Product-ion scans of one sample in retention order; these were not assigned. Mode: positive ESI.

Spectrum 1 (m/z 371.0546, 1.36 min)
strong (>30%): 371.055 195.038 116.968 59.063
medium (5-30%): 310.998 329.005 268.254 212.169 353.050
weak (<5%): 232.981 286.955

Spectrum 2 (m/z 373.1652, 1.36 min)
strong (>30%): 373.165 313.153
medium (5-30%): 271.943 356.116 356.094 355.350 59.062 195.042 312.969 271.084 147.048
weak (<5%): 291.150 291.163

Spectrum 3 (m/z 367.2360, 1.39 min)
strong (>30%): 367.235 190.085 176.144 294.186 331.314 309.042
medium (5-30%): 176.109 265.144 59.062 322.177 239.252 203.134 195.034 173.077

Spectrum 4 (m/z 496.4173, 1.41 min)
strong (>30%): 184.072
medium (5-30%): 496.419 283.173 478.325
weak (<5%): 455.306 133.085 186.080 86.099 479.388 177.112 185.081 124.998 89.061 104.109

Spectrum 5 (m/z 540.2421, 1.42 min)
strong (>30%): 540.246 479.187
medium (5-30%): 343.193 327.202 497.216 497.177
weak (<5%): 497.199 179.980 133.087 436.131 192.957 372.980 523.241 195.038

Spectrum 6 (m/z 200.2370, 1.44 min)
strong (>30%): 98.976 200.237
medium (5-30%): 140.001 158.995 159.031 54.988
weak (<5%): 71.953 116.985 56.969

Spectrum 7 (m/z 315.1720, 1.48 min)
strong (>30%): 195.115 117.071
medium (5-30%): 91.054 254.977 232.992 256.264 194.959 160.119 95.092 93.074
weak (<5%): 98.971 88.076 280.234 274.179

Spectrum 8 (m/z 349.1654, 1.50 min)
strong (>30%): 349.165 289.152
medium (5-30%): 314.276 307.969 226.870 267.168 161.852 113.058 195.034 149.025 123.119
weak (<5%): 331.264

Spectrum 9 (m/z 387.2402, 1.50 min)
strong (>30%): 267.162 327.183
medium (5-30%): 285.173 345.193
weak (<5%): 268.165 345.216 327.220 327.069 370.122 98.977

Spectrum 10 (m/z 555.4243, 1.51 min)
strong (>30%): 267.161 495.372 497.339
medium (5-30%): 497.276 285.172 184.071 327.180 496.336 496.249 435.124 513.379
weak (<5%): 327.212 217.020 495.239

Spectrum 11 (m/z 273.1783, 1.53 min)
strong (>30%): 273.179
medium (5-30%): 116.967 256.265
weak (<5%): 152.895 170.908 145.064 256.234 255.180 255.005 255.169 213.122 159.118 143.066 83.086

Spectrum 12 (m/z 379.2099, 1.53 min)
strong (>30%): 149.023 280.098 214.952 217.021 195.040 258.966
medium (5-30%): 101.062 172.942 154.932 317.164 258.943 256.962 113.131 59.061

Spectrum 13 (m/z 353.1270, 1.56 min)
strong (>30%): 293.179 353.129
medium (5-30%): 232.982 293.002 148.887 311.190 294.179 195.038
weak (<5%): 146.871 311.015 254.248 146.876 59.061 208.941

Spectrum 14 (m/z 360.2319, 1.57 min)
strong (>30%): 360.235 163.075
medium (5-30%): 301.202 105.033 315.174 343.234 117.072 136.931 100.111 300.175
weak (<5%): 115.052 240.987 163.115 135.121

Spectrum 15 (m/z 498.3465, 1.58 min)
strong (>30%): 498.345 184.072
medium (5-30%): 185.076 186.076
weak (<5%): 372.965 344.935 372.977 480.348 125.001 86.097 378.160 496.746 316.904 403.034

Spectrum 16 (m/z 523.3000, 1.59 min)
strong (>30%): 184.073
medium (5-30%): 185.076 523.301 505.347
weak (<5%): 124.999 195.036

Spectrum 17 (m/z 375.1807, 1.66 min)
strong (>30%): 375.182 315.168
medium (5-30%): 293.178 314.988 256.953
weak (<5%): 217.016 59.064 317.171 315.145

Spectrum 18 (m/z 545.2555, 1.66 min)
strong (>30%): 486.265 340.292 146.981
medium (5-30%): 485.262 339.288
weak (<5%): 217.015 543.594 362.276 86.097 487.205 147.983

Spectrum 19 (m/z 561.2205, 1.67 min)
strong (>30%): 561.222 367.192 502.237
medium (5-30%): 501.231 162.955 232.987
weak (<5%): 340.292 559.564 434.231 86.098

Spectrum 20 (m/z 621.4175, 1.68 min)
strong (>30%): 367.194 522.354
medium (5-30%): 184.073 561.221

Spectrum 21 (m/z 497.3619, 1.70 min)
strong (>30%): 184.073 479.331
medium (5-30%): 185.075 104.107 125.000 314.278 105.111
weak (<5%): 86.097 420.259 495.746 313.277 258.112

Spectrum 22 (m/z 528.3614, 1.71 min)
strong (>30%): 387.289 469.290 339.291
medium (5-30%): 345.297 510.299 431.181
weak (<5%): 313.256 240.105 356.304 346.019 504.274 131.011 526.675 81.071

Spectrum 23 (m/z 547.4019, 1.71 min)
strong (>30%): 184.073
medium (5-30%): 487.207 185.076 293.178 529.349 232.982
weak (<5%): 125.000 311.190 86.098

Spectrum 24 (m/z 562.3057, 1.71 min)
strong (>30%): 562.310
medium (5-30%): 503.239 368.199
weak (<5%): 502.183 164.953 308.156 367.189 339.289 502.231 184.077 162.959 367.206 505.304 434.731

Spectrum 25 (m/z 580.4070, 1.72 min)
strong (>30%): 522.355 184.073
medium (5-30%): 580.403
weak (<5%): 504.343

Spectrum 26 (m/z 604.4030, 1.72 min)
strong (>30%): 546.353 184.072
medium (5-30%): 544.335 604.411 485.262
weak (<5%): 528.338 339.291

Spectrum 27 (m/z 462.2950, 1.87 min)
strong (>30%): 343.193 402.197
medium (5-30%): 402.239 282.183 344.202 342.205 403.236 445.123 195.036 281.177 395.292 301.214 429.081 100.112

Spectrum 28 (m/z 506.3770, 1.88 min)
strong (>30%): 506.384 365.297 100.112 363.288
medium (5-30%): 344.196 488.330 149.028 488.297 312.326 195.033 386.173
weak (<5%): 273.251 95.092

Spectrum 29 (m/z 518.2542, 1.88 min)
strong (>30%): 518.260 459.246
medium (5-30%): 475.214 457.201 313.273 457.218 459.218
weak (<5%): 104.106 377.296 146.982 475.244 401.179 184.071 377.311

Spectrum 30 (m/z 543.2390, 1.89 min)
strong (>30%): 349.209 217.020 483.202 543.242
medium (5-30%): 349.246 238.997 325.209 484.194 348.091
weak (<5%): 350.791 195.039 401.198

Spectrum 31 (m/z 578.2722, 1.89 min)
strong (>30%): 457.200 518.253
medium (5-30%): 437.323 475.210 298.277 578.267 321.212 517.168
weak (<5%): 560.342 192.957 481.192 536.255 393.297

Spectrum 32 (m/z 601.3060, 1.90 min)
strong (>30%): 195.036 321.191 320.199 601.312 319.195
medium (5-30%): 540.214 481.190 541.217 541.237 503.285 339.211 338.208 337.201 116.967

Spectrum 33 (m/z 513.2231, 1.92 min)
strong (>30%): 513.222
medium (5-30%): 232.982 319.194
weak (<5%): 250.994 148.888 184.074 186.078 146.872 185.074 453.146 337.202 496.394 495.357 511.589

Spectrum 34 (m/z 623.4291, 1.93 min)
strong (>30%): 623.421 343.194
medium (5-30%): 429.262 184.074
weak (<5%): 331.195 524.362 361.204 104.109 342.190 341.185

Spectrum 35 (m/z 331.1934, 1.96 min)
strong (>30%): 331.197 273.011
medium (5-30%): 149.024 314.146 150.026 296.229 278.231 205.085 116.969 91.056 313.286 255.000
weak (<5%): 206.088 296.259

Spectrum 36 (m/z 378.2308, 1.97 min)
strong (>30%): 319.194
medium (5-30%): 378.231 337.203 279.090 337.168 320.198
weak (<5%): 257.963 201.047 100.112 256.967

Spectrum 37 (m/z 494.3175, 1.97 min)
strong (>30%): 195.035
medium (5-30%): 494.315 184.071 116.968 282.281
weak (<5%): 134.987 88.078 435.277 421.248

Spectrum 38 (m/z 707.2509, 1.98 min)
strong (>30%): 707.250 427.011
medium (5-30%): 445.020 647.458 513.225 324.908
weak (<5%): 232.984 689.239 342.923 427.244 319.194

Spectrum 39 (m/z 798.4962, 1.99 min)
strong (>30%): 518.255 798.500 457.200
medium (5-30%): 475.213 518.314
weak (<5%): 459.242 737.427 475.243 737.446 192.974 517.230 780.483

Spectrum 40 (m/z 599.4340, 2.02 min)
strong (>30%): 319.195 599.435
medium (5-30%): 337.204

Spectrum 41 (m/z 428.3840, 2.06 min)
strong (>30%): 369.209 308.198 428.386 59.063
medium (5-30%): 307.196 294.182 326.203 100.112 368.220 367.219 370.215 293.190 411.346 325.203

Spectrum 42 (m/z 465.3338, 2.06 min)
strong (>30%): 465.336 59.064
medium (5-30%): 405.099 345.200 448.309 361.196 195.042 405.146
weak (<5%): 299.076 405.223 361.321 345.222 304.233 293.172

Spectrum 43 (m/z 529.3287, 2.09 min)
strong (>30%): 529.329
medium (5-30%): 492.343 335.218 104.108
weak (<5%): 499.795 445.197 327.284 217.015 335.266 201.045 433.276 335.125 240.100 433.205

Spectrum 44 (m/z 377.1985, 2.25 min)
strong (>30%): 377.197 256.963
medium (5-30%): 295.195 317.185 274.976 195.036
weak (<5%): 313.203 336.277 196.924 98.976 285.222 316.979 214.954 317.013

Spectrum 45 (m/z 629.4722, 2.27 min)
strong (>30%): 629.471 301.210
medium (5-30%): 351.248 588.393 351.227 544.334
weak (<5%): 373.225 373.173 373.241 416.250 569.157 302.295

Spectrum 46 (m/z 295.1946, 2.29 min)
strong (>30%): 295.194
medium (5-30%): 195.035 237.082 116.967
weak (<5%): 196.039 56.967 71.954 134.979 277.216 117.971 259.196

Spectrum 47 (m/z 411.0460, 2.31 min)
strong (>30%): 217.018
medium (5-30%): 411.047 351.226
weak (<5%): 310.170

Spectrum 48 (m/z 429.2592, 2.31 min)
strong (>30%): 429.261
medium (5-30%): 369.206 329.011 371.046 195.043 317.139 383.324
weak (<5%): 296.199 268.266 100.113 370.124 371.325 235.070 353.044

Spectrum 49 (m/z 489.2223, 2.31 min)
strong (>30%): 489.221 294.994 232.981
medium (5-30%): 385.201 429.214 250.995 148.889 195.035 471.008 369.202
weak (<5%): 233.015 146.875

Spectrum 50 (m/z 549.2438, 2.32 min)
strong (>30%): 489.222
medium (5-30%): 232.984 507.244 549.241
weak (<5%): 293.012 195.037 250.991 385.208 184.071 532.288 513.183 489.162 427.023 104.103

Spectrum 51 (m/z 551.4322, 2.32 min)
strong (>30%): 295.196 551.431
medium (5-30%): 491.219 313.198 431.203 431.184 351.216 357.208 345.223 431.162 413.329 490.231 313.214
weak (<5%): 430.189

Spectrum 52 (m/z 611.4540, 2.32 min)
strong (>30%): 295.193 551.435
medium (5-30%): 313.209 491.221 355.210 373.236 401.980 417.188
weak (<5%): 569.441 594.376 473.330 355.229 232.991 356.058

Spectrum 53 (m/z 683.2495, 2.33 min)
strong (>30%): 623.434 427.012 683.249
medium (5-30%): 427.212 445.021 232.983 324.918
weak (<5%): 294.996 377.267 366.948 427.236 367.219 641.429 629.107

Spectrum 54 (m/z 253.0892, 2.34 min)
strong (>30%): 195.035 116.968 59.063
medium (5-30%): 253.090 134.980
weak (<5%): 88.937 152.989 114.952

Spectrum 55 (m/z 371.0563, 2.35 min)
strong (>30%): 371.054 195.036 116.969
medium (5-30%): 59.063 329.002 268.264 232.985 268.952 294.986 293.002 268.286 134.986
weak (<5%): 197.905 182.841

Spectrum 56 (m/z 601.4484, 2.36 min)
strong (>30%): 345.210
medium (5-30%): 601.453 541.248 363.220 540.242
weak (<5%): 195.035 295.000 541.165 541.280 539.259

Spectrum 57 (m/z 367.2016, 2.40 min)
strong (>30%): 367.206
medium (5-30%): 309.043 307.231
weak (<5%): 195.038 308.268 257.226 59.066 149.022 107.049

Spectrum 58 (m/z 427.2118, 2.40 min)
strong (>30%): 427.214
medium (5-30%): 367.201 324.329 232.994 307.227
weak (<5%): 232.982 345.216 324.918 325.193 59.063 217.015 321.213 345.195 369.040

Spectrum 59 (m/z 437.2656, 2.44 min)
strong (>30%): 336.186
medium (5-30%): 377.214 437.266 396.201 354.197 59.061
weak (<5%): 321.214 334.160 377.246 323.132 396.222

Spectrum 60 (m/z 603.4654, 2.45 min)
strong (>30%): 321.210 603.465
medium (5-30%): 339.221

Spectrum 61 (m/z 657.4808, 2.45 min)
strong (>30%): 351.227 537.220 657.481
medium (5-30%): 597.242 352.233 639.388 516.368 327.222 375.229 640.436 639.465
weak (<5%): 356.436 353.230 345.220

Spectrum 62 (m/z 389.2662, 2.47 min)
strong (>30%): 195.036 116.968
medium (5-30%): 371.054 389.264 134.979
weak (<5%): 329.231 329.007

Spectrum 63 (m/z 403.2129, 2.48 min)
strong (>30%): 403.211 343.201 321.211
medium (5-30%): 339.234
weak (<5%): 339.219 343.146 59.063

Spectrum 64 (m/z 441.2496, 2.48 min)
strong (>30%): 321.210
medium (5-30%): 381.232 339.221

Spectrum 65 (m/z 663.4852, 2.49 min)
strong (>30%): 321.210 603.464
medium (5-30%): 339.220 381.232 663.486

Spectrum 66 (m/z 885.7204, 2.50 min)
strong (>30%): 603.463 321.209
medium (5-30%): 885.718 339.220

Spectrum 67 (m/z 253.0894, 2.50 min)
strong (>30%): 195.036 116.968 59.063
medium (5-30%): 253.093 134.979
weak (<5%): 114.953 88.937 152.987

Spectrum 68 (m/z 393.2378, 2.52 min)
strong (>30%): 393.239 217.019
medium (5-30%): 376.260 149.022 306.921
weak (<5%): 350.982 279.157 333.213 335.238 327.222 306.941 290.246 113.060 308.942

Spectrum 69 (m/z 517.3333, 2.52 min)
strong (>30%): 195.035 235.078 459.277 517.339
medium (5-30%): 116.969 177.023 458.292 218.048
weak (<5%): 134.976 339.170 457.106 457.238 457.323 59.061

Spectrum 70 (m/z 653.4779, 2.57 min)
strong (>30%): 371.225
medium (5-30%): 653.487 477.358
weak (<5%): 618.379 593.217 389.233 323.227 459.232

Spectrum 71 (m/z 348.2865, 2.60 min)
strong (>30%): 313.273 331.284
medium (5-30%): 239.237 348.287
weak (<5%): 95.086 257.249 71.087 57.072 85.102 123.117 109.101 113.061 137.131 81.071

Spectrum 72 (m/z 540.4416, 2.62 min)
strong (>30%): 540.445
medium (5-30%): 327.203 523.417 480.199 372.974 133.086 498.199 89.062
weak (<5%): 322.225 195.039 480.219 463.111 309.187 283.177

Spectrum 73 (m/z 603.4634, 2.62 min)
strong (>30%): 321.210 603.465
medium (5-30%): 339.217
weak (<5%): 543.227 543.276 320.186

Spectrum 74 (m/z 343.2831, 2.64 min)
strong (>30%): 240.232 239.002 233.226
medium (5-30%): 251.240 325.261 326.191 95.085 121.100 325.290 163.084 284.266 177.171 241.008 57.074

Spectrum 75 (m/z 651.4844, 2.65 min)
strong (>30%): 651.485
medium (5-30%): 321.210 295.196 184.073 591.461
weak (<5%): 649.375 369.236 525.185 339.219 591.192 581.248 457.293 185.073 457.336

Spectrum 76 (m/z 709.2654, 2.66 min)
strong (>30%): 427.010 709.272
medium (5-30%): 445.015 682.384 232.984 515.240 379.172 324.905
weak (<5%): 377.239 195.052 673.467 651.494 378.247 353.279

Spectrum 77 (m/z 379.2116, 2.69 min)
strong (>30%): 149.024 280.095 214.958
medium (5-30%): 279.089 195.033 258.963 217.031 184.995 100.115 71.089 154.936 338.287 101.065 217.010

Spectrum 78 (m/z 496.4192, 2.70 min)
strong (>30%): 496.415 283.177 479.391
medium (5-30%): 184.073 177.111 89.060 133.085 195.036
weak (<5%): 436.198 355.317 195.122 313.270 285.285 100.115

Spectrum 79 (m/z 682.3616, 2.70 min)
strong (>30%): 682.362
medium (5-30%): 637.301 581.240
weak (<5%): 525.178 393.086 635.277 469.114 337.026 680.164 680.211

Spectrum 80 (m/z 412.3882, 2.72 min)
strong (>30%): 412.386 59.062 217.017 218.022
medium (5-30%): 100.113 353.265 293.007 352.040 232.982 250.995 352.228
weak (<5%): 352.314 327.229 83.088

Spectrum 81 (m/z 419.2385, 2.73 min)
strong (>30%): 359.225
medium (5-30%): 117.071 384.328 221.135 383.337 195.030
weak (<5%): 149.021 256.217 356.350 377.234 366.326 402.333 240.183 360.229

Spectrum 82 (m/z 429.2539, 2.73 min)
strong (>30%): 295.194 309.212 369.233
medium (5-30%): 313.203 313.219
weak (<5%): 339.215 327.226 371.050 351.220 371.212 329.200 295.230 195.032 195.039

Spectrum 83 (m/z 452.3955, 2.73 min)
strong (>30%): 435.367 452.395 239.149
medium (5-30%): 417.345 133.085 332.252 435.282 392.218 89.058 399.331 177.111 195.123 258.282 195.040

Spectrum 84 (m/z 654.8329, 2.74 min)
strong (>30%): 637.303 581.241 638.308
medium (5-30%): 582.243 525.178 337.021
weak (<5%): 393.084 526.181 469.117

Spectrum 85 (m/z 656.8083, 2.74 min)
strong (>30%): 639.311 583.246
medium (5-30%): 637.307 640.313 331.284 581.244 348.315 527.182 582.247 313.271 347.225 348.228 654.338
weak (<5%): 656.806

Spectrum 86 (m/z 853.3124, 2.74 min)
strong (>30%): 853.309 659.283 217.017

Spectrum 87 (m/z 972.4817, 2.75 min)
strong (>30%): 637.301
medium (5-30%): 581.234 654.344 654.315 972.477
weak (<5%): 525.193 581.269 637.262 335.218

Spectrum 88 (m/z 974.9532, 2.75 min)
strong (>30%): 637.303 654.325 659.280 581.234
medium (5-30%): 644.310 659.314 638.300 665.511
weak (<5%): 974.967

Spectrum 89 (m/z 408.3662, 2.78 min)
strong (>30%): 348.229 391.342
medium (5-30%): 347.225 408.366 195.123 366.239 149.021 251.044
weak (<5%): 349.228 100.112 133.087 391.283 89.060

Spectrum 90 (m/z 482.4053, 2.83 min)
strong (>30%): 482.408 283.175 341.305 362.205
medium (5-30%): 465.388 133.084 282.058 464.313 177.109 348.230 464.341
weak (<5%): 465.371 242.294 221.142

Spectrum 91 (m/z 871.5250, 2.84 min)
strong (>30%): 563.236 541.251
medium (5-30%): 515.195 589.283
weak (<5%): 515.220 489.222 347.217

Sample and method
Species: Homo sapiens
Material: cultured liver cells
Strain: Huh-7
Method: positive mode QTOF
Study: Metabolomics Workbench ST000665 - GNPS - Nonalcoholic fatty liver disease (NAFLD) Studies
Repository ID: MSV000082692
